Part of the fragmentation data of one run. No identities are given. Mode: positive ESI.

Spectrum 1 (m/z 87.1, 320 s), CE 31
mass:
55.1 69.1 57.2 59.1 56.3 87.3
rel. int.:
100 97 9 2 1 1

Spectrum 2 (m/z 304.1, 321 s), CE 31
mass:
286.9 285.1 271.0 257.1 272.1 229.0 275.1 247.2 259.2 294.1 273.1 261.2 286.0 233.2 245.3 189.0 217.1 290.1 258.3 199.2 243.1 277.2
rel. int.:
100 77 46 31 25 24 23 18 18 15 14 14 14 13 12 12 12 11 11 10 10 10

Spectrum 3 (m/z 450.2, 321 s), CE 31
mass:
433.0 289.0 145.0 216.7 432.3 288.4 361.0 144.4 360.2 215.1
rel. int.:
100 36 17 13 11 9 8 3 1 1

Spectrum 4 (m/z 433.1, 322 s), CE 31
mass:
401.1 145.1 417.1 373.2 420.4 405.2 402.8 400.0 397.9 386.9 254.1 374.4 415.4 414.6 418.0 389.1 424.4 419.3 404.0 361.5 416.2 383.8
rel. int.:
100 85 74 71 71 67 58 52 50 48 47 46 44 43 39 37 36 33 32 32 30 27

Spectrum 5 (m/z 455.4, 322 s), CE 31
mass:
437.2 383.6 238.7 291.0 424.3 436.5 409.1 389.1 341.1 312.3 439.8 325.1 394.0 220.0 212.5 423.4 288.3
rel. int.:
100 52 30 27 26 22 21 19 18 14 13 13 11 10 7 6 6

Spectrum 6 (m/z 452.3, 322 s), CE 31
mass:
434.0 289.9 433.3 288.9 144.9 435.1 216.8 362.1 146.0 217.9 361.0 311.4 291.1 216.0
rel. int.:
100 22 16 11 11 10 8 6 5 4 3 2 2 1

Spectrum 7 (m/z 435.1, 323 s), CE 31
mass:
417.5 402.9 391.1 416.5 197.1 403.9 406.0 371.6 378.7 401.5 375.1 415.7 304.1 390.3 389.2 407.0 388.2 377.9 392.7 424.7 260.2 356.2
rel. int.:
100 91 85 84 71 62 49 48 41 37 34 32 32 31 28 27 27 27 26 26 24 24

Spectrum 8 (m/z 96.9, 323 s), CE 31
mass:
68.9 55.1
rel. int.:
100 97

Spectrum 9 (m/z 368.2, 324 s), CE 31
mass:
351.3 259.2 241.2 333.3 350.7 175.2 349.3 161.2 163.2 335.2 231.3 159.0 149.2 185.1
rel. int.:
100 34 19 12 11 3 3 3 2 2 2 1 1 1

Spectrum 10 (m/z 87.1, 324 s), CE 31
mass:
55.1 69.1 57.1 59.0
rel. int.:
100 78 11 1

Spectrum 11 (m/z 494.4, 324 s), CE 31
mass:
476.3 184.1 477.3 430.8
rel. int.:
100 35 2 1

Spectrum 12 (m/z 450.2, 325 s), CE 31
mass:
433.0 289.0 145.1 216.5 432.4 360.8 144.5 288.3 438.2 417.2
rel. int.:
100 38 17 16 12 10 6 5 1 1

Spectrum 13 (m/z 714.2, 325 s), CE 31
mass:
528.9 585.0 473.1 584.2
rel. int.:
100 45 38 8

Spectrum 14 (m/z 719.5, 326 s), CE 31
mass:
441.3 370.2 442.3 701.3 663.4 702.4 371.2 700.5 676.4 664.5 687.4 675.6 703.3 677.5 344.3 500.3
rel. int.:
100 28 23 17 8 5 4 4 3 2 2 2 1 1 1 1

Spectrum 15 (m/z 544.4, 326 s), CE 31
mass:
526.4 184.1 527.3
rel. int.:
100 32 3

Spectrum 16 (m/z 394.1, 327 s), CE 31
mass:
377.2 285.3 267.2 201.2 359.3 257.3 187.1 243.3 175.2 189.1 135.2 185.2 163.2 161.2 197.1 199.3 225.2 303.4 149.2 375.5 215.3 211.1
rel. int.:
100 74 45 11 8 6 5 5 4 4 3 3 3 3 3 2 2 2 2 2 2 2

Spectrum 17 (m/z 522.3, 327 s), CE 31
mass:
505.0 289.0 216.7 360.9 432.8 504.3 288.3 215.8 360.2 503.3 431.8
rel. int.:
100 45 13 13 12 11 11 4 4 2 2

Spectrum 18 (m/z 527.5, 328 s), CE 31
mass:
527.4 337.3 291.6 481.3 366.1 455.4 510.1 496.4 289.3 274.7 508.9 402.3 219.6 293.1 395.4 514.9 164.0 467.4
rel. int.:
100 57 52 44 42 40 39 30 29 28 25 24 20 18 13 11 10 9

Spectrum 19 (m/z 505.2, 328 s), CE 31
mass:
472.7 473.4 477.2 505.0 455.7 487.3 296.9 487.9 362.7 494.9 459.3 272.9 475.3 443.5 458.5 461.5 427.5 462.5 281.2 470.9 375.1 244.5
rel. int.:
100 100 61 59 54 48 42 39 38 36 36 36 34 31 30 28 28 26 26 24 21 21

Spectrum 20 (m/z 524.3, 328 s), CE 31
mass:
506.1 289.9 505.4 289.0 433.9 216.6 361.9 360.9 217.8 507.1 288.3 432.8 290.9
rel. int.:
100 24 23 20 10 9 8 5 5 5 3 2 1

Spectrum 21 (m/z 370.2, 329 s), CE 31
mass:
353.2 261.2 335.2 243.2 177.2 163.3
rel. int.:
100 43 15 11 1 1

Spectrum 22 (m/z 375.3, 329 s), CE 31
mass:
366.9 357.4 365.7 329.3 356.6 344.0 245.5 358.3 123.0 183.2 369.3 343.3 231.2 347.0 342.4 352.4 341.4 145.0 135.2 173.1 315.1 315.8
rel. int.:
100 99 61 53 50 39 29 29 26 22 21 20 18 18 18 17 16 16 16 15 15 14

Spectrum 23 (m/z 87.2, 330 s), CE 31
mass:
55.1 69.2 57.1
rel. int.:
100 58 10

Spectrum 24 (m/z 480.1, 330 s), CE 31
mass:
339.3 462.1 447.1
rel. int.:
100 3 1

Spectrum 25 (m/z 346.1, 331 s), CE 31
mass:
329.1 311.3 313.1 285.1
rel. int.:
100 21 3 1

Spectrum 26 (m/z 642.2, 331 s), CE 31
mass:
624.1 558.3 606.2 588.2 540.3 480.2 220.1 339.4 461.2 625.1 570.2
rel. int.:
100 69 50 13 7 2 2 2 1 1 1

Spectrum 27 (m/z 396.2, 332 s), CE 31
mass:
379.3 287.2 269.3 361.3 153.1 203.2 264.8 377.2 149.2 235.2
rel. int.:
100 46 17 11 4 2 2 1 1 1

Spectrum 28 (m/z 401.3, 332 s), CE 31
mass:
384.5 355.3 382.8 145.3 383.5 340.1 229.6 203.3 368.4 356.2 369.2 324.0 354.1 274.6 291.3 322.3 153.2 285.3 338.7 336.3 261.4 349.1
rel. int.:
100 73 71 46 45 43 42 25 25 23 20 18 17 16 15 13 12 11 11 11 11 10

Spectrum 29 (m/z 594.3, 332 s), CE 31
mass:
577.0 288.9 361.0 433.0 216.8 505.1 432.1 360.1 504.2 215.7 430.9 503.1
rel. int.:
100 62 18 16 14 9 6 3 3 1 1 1

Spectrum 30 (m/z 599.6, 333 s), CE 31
mass:
599.5 581.1 567.3 582.3 580.4 553.4 301.8 251.7 399.3 256.2 368.2 584.8 549.5 469.4 292.0 345.3 365.4 435.4 316.1 360.7 362.9 290.3
rel. int.:
100 92 72 60 56 29 25 21 18 17 17 16 15 13 12 12 11 11 11 10 9 9

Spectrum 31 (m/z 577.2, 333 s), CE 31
mass:
544.5 504.6 530.3 520.4 547.3 265.4 534.5 487.4 346.3 247.4 292.4 558.5 519.6 575.7 548.3 533.4 543.8 517.3 297.8 301.5 577.2 559.7
rel. int.:
100 42 41 40 33 27 27 23 21 19 19 19 19 18 18 17 17 17 17 16 16 16

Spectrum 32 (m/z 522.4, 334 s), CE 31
mass:
504.4 184.1 505.3 288.9 216.8
rel. int.:
100 29 6 3 1

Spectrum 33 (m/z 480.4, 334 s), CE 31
mass:
462.1 339.4 419.1 308.4 447.2 467.8 265.3
rel. int.:
100 81 7 2 2 2 2

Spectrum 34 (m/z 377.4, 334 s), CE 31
mass:
359.1 360.2 317.3 345.3 341.3 301.2 257.7 209.2 227.2 332.3 303.2 328.0 347.2 307.2 333.1 275.6 346.5 235.5 237.3 167.2 319.2 280.2
rel. int.:
100 34 32 23 23 20 16 13 10 10 9 9 9 8 8 7 7 7 7 7 7 6

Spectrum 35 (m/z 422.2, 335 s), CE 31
mass:
405.3 313.3 295.3 387.4 215.2 389.4 203.3 403.4 229.3 201.3 175.2 285.2 189.2 213.2 217.3 161.3 317.1 159.2 335.3 163.3 135.2 359.3
rel. int.:
100 26 12 5 5 2 2 2 2 2 2 2 2 2 2 2 1 1 1 1 1 1

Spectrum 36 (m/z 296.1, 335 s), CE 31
mass:
279.2 261.2 243.2 165.0 223.2 123.2 109.1 151.2 277.4 179.2 263.0 181.2 233.0 195.1 137.2 209.2 183.0 95.1 169.1 177.2 197.2 210.2
rel. int.:
100 12 8 3 3 2 2 2 2 2 2 2 2 2 2 1 1 1 1 1 1 1

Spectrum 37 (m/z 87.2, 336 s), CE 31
mass:
55.1 69.1 57.2 87.1 59.1
rel. int.:
100 62 9 2 1

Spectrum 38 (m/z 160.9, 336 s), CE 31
mass:
129.0 143.1 128.1 142.1 117.1 144.1 114.1 118.1 101.2 133.1 132.2 119.2 115.0
rel. int.:
100 8 6 5 2 2 2 2 1 1 1 1 1

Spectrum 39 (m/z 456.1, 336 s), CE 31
mass:
439.1
rel. int.:
100

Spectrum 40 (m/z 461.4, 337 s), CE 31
mass:
337.3 405.4 338.4 443.2 442.5 429.3 198.2 444.4 428.2 223.0 406.2 317.2 411.2 401.2 415.1 452.8 263.3 436.6 432.6 404.2 252.2 403.2
rel. int.:
100 35 18 17 12 12 11 9 9 8 6 6 4 4 4 4 4 3 3 3 3 3

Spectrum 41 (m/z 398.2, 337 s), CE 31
mass:
379.3 365.1 371.2 381.4 293.3 380.1 289.5 367.0 353.0 341.2 365.8 382.9 337.3 349.7 279.4 385.0 354.0 364.0 398.4 285.3 339.3 361.1
rel. int.:
100 76 38 37 35 25 24 23 22 20 19 19 17 17 16 14 13 13 12 11 11 10

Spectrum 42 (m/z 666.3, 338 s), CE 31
mass:
649.1 288.9 360.8 432.9 504.9 648.4 431.4 577.1 216.8 576.3 359.9 635.5 216.0 430.8 432.1 504.0 639.5 358.8 417.3 399.3 503.3
rel. int.:
100 94 38 34 30 24 17 16 13 5 4 3 3 2 2 2 2 1 1 1 1

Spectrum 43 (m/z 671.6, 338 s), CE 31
mass:
367.3 653.1 639.4 652.1 599.5 417.4 565.8 589.2 352.4 654.3 290.2 595.5 275.4 343.2 308.3 509.3 547.5 658.4 572.7 418.4 278.3 621.0
rel. int.:
100 57 46 37 31 28 26 24 23 21 20 19 18 18 17 16 15 15 14 14 13 13

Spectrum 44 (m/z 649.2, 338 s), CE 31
mass:
647.5 395.0 616.6 617.5 615.5 630.5 631.4 321.2 392.7 629.5 575.5 603.6 627.3 592.8 605.3 373.5 587.9 637.5 604.3 365.1 621.2 574.4
rel. int.:
100 43 22 19 19 18 17 16 15 14 14 14 11 11 10 9 9 9 8 8 8 7

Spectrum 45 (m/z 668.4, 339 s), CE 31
mass:
650.1 289.1 290.0 433.9 649.4 506.0 361.0 433.0 361.9 578.0 505.0 288.4 217.0 432.3 577.0 431.4 360.2 216.2 651.0 504.0 218.1 215.6
rel. int.:
100 39 29 18 17 17 13 13 12 12 11 8 8 5 4 3 3 2 2 2 2 2

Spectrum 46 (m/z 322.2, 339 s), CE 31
mass:
305.3 287.2 269.2 221.2 207.2 235.2 135.2 177.1 121.1 203.2 149.1 193.2 161.1 163.1 259.3 189.2 167.1 223.3 217.2 181.1 191.2 153.1
rel. int.:
100 15 11 9 6 4 4 4 3 3 3 3 3 3 3 3 3 2 2 2 2 2

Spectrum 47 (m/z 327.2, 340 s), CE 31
mass:
309.4 295.2 255.4 310.3 327.0 252.9 254.1 308.7 201.2 294.1 177.1 172.2 281.6 325.0 186.1 187.1 151.0 169.3 135.1 200.0 190.0 251.2
rel. int.:
100 79 48 39 35 32 30 30 29 28 26 26 24 23 23 22 17 17 17 16 14 14

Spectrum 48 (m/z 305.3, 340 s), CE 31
mass:
287.2 221.2 269.2 207.1 235.2 203.2 259.2 121.1 135.1 245.3 249.2 193.2 149.2 223.2 191.3 177.3 163.3 175.1 189.2 209.2 205.3 185.2
rel. int.:
100 64 36 31 28 19 16 15 13 12 11 10 9 9 9 9 9 9 8 8 7 7

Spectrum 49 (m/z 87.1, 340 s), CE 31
mass:
55.1 69.1 57.2 87.2 56.6 70.2 59.2
rel. int.:
100 69 11 2 2 1 1

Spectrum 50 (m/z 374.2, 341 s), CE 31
mass:
357.1 339.2
rel. int.:
100 28

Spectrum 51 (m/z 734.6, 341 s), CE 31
mass:
715.4 578.4 687.5 343.2 471.2 701.7 690.6 689.6 673.4 345.2 716.4 702.8 439.0 675.4 591.5 535.4 674.7 453.3 347.2 617.5 589.7 714.6
rel. int.:
100 81 51 50 48 47 45 44 42 41 33 32 28 28 27 27 27 26 25 25 24 23

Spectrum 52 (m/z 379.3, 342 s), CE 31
mass:
361.0 289.0 361.8 347.2 360.3 311.5 216.4 159.4 324.1 259.0 145.0 210.1 121.1
rel. int.:
100 83 44 33 29 28 26 18 18 9 7 7 6

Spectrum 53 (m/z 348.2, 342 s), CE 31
mass:
331.3 175.2 249.3 161.2 235.2 189.3 261.3 203.3 313.3 135.1 149.2 209.3 173.2 147.2 221.3 247.3 217.3 211.3 121.2 207.1 133.2 275.3
rel. int.:
100 18 15 15 13 13 13 11 11 11 10 9 9 9 9 8 8 8 8 7 7 7

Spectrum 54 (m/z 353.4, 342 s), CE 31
mass:
311.5 348.9 209.0 351.4 335.5 321.1 313.3 333.7 338.4 216.1 177.0 205.3 178.2 171.9 317.9 231.1 323.5 320.0 218.2 268.3 224.9 284.3
rel. int.:
100 38 32 28 28 27 27 22 21 20 20 20 20 19 18 18 17 17 15 15 15 14

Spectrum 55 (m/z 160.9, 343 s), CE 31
mass:
129.0 143.1 142.1 118.2 119.2 133.2 117.1 115.1 114.1 144.2 132.3 105.2 101.0 87.2
rel. int.:
100 12 6 5 5 3 3 2 2 2 2 1 1 1

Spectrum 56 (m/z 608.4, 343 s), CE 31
mass:
591.2 590.5 559.5 589.4 575.3 558.8 541.4 327.4
rel. int.:
100 27 9 6 3 2 1 1

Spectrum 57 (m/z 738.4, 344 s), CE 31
mass:
721.2 289.0 432.8 360.9 504.9 577.0 649.1 288.2 576.0 648.4 720.3 359.8 503.8 431.3 216.5 502.8 217.2 431.9 215.8 430.2 574.9 719.4
rel. int.:
100 95 58 40 40 25 14 9 9 7 6 6 5 4 3 3 2 2 2 1 1 1

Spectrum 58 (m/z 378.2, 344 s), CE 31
mass:
360.9 347.3 345.2 359.2 346.4 289.1 303.3 180.9 319.1 225.1 362.0 291.4 249.2 332.5 334.9 331.1 294.3 348.3 145.1 223.2 265.2 349.1
rel. int.:
100 72 46 40 39 28 25 24 23 22 22 21 20 18 18 15 15 14 14 13 13 12

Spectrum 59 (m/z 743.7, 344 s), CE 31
mass:
725.2 724.4 711.4 726.2 290.9 435.1 671.6 363.2 581.6 290.0 696.5 731.5 733.5 292.8 743.7 615.9 433.7 680.3 707.3 447.7 493.4 370.8
rel. int.:
100 46 29 29 28 23 22 21 21 20 18 16 15 15 15 14 13 13 13 13 12 12

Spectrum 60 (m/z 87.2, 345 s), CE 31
mass:
55.1 69.2 57.1 56.3 59.0 87.1
rel. int.:
100 66 8 4 4 2

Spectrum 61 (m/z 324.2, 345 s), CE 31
mass:
307.2 289.3 291.0 297.1 305.3 271.4 179.2 209.2 193.3 191.3 281.0 165.1 197.1 223.2 207.2 195.1 292.1 219.2 151.3 251.2 205.3 237.2
rel. int.:
100 11 7 6 6 6 5 4 4 3 3 3 3 3 3 3 3 3 3 3 2 2

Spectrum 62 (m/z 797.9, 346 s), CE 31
mass:
733.1 779.4 687.4 682.4 765.3 780.4 761.5 520.4 724.4 314.1 764.3 778.6 406.9 751.5 523.5 530.1 715.3 502.6 766.0 746.7 781.5 766.7
rel. int.:
100 76 69 48 42 41 39 27 26 23 19 18 17 16 14 14 14 14 13 13 12 12

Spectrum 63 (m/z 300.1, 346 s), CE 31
mass:
283.1 267.1 271.0 281.1 282.4 225.1 269.1 285.0 255.1 249.2 257.1 268.0 244.3 272.1 243.1 226.2 201.3 239.4 242.3 284.0 217.2 273.1
rel. int.:
100 43 21 20 16 14 8 7 7 7 6 5 5 5 5 4 4 4 3 3 3 3

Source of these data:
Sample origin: Rattus norvegicus
MS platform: Thermo Q Exactive Orbitrap
Material: brain tissue
Method: positive mode, reversed phase C18-PFP
This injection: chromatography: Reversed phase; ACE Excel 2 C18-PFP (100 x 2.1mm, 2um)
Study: Cocaine administration and withdrawal
